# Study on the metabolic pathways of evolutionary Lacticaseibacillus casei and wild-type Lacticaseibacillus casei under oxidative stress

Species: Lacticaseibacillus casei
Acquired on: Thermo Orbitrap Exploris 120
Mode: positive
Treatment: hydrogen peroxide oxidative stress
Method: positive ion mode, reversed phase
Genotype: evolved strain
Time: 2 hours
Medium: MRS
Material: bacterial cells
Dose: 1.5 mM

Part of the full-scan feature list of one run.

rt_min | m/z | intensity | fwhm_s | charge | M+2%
3.73 | 614.367 | 2.7e6 | 4 | - | -
3.73 | 82.274 | 2.6e6 | 1 | - | -
3.73 | 690.431 | 2.0e6 | 3 | - | -
3.73 | 645.369 | 1.4e7 | 3 | 1 | 10
3.73 | 100.076 | 1.3e7 | 3 | - | -
3.73 | 687.333 | 1.3e7 | 2 | 2 | -
3.73 | 563.346 | 6.6e6 | 3 | - | -
3.73 | 579.330 | 5.2e6 | 5 | 2 | -
3.73 | 568.299 | 2.6e6 | 2 | - | -
3.73 | 407.280 | 2.4e6 | 1 | - | -
3.73 | 472.785 | 2.4e6 | 3 | 2 | -
3.73 | 667.351 | 2.3e6 | 2 | 1 | -
3.73 | 572.273 | 2.2e6 | 2 | 2 | -
3.73 | 481.298 | 1.9e6 | 2 | - | -
3.73 | 175.086 | 1.9e6 | 2 | - | -
3.73 | 768.496 | 1.4e7 | 2 | 1 | 12
3.73 | 393.264 | 1.2e7 | 2 | 2 | -
3.73 | 745.419 | 1.1e7 | 2 | 1 | 10
3.73 | 384.751 | 1.1e7 | 2 | 2 | -
3.73 | 381.726 | 8.2e6 | 2 | - | -
3.73 | 373.213 | 6.9e6 | 3 | 2 | -
3.73 | 464.272 | 6.6e6 | 3 | 2 | -
3.73 | 314.178 | 3.2e6 | 3 | 2 | -
3.73 | 84.268 | 2.2e6 | 2 | - | -
3.74 | 435.275 | 1.1e7 | 2 | 2 | -
3.74 | 423.737 | 8.7e6 | 2 | 2 | -
3.74 | 415.223 | 7.7e6 | 3 | 2 | -
3.74 | 852.518 | 6.2e6 | 2 | 1 | -
3.74 | 82.274 | 5.9e6 | 2 | - | -
3.74 | 564.821 | 4.9e6 | 3 | 2 | -
3.74 | 204.123 | 3.3e6 | 3 | - | -
3.74 | 556.307 | 3.2e6 | 3 | 2 | -
3.74 | 460.312 | 2.5e6 | 2 | - | -
3.74 | 573.276 | 2.5e6 | 3 | 1 | -
3.74 | 432.192 | 2.2e6 | 2 | - | -
3.74 | 431.191 | 2.1e6 | 2 | - | -
3.74 | 407.731 | 8.5e6 | 2 | 2 | -
3.74 | 426.761 | 7.7e6 | 2 | 2 | -
3.74 | 829.440 | 5.4e6 | 3 | 1 | -
3.74 | 814.455 | 2.7e6 | 2 | - | -
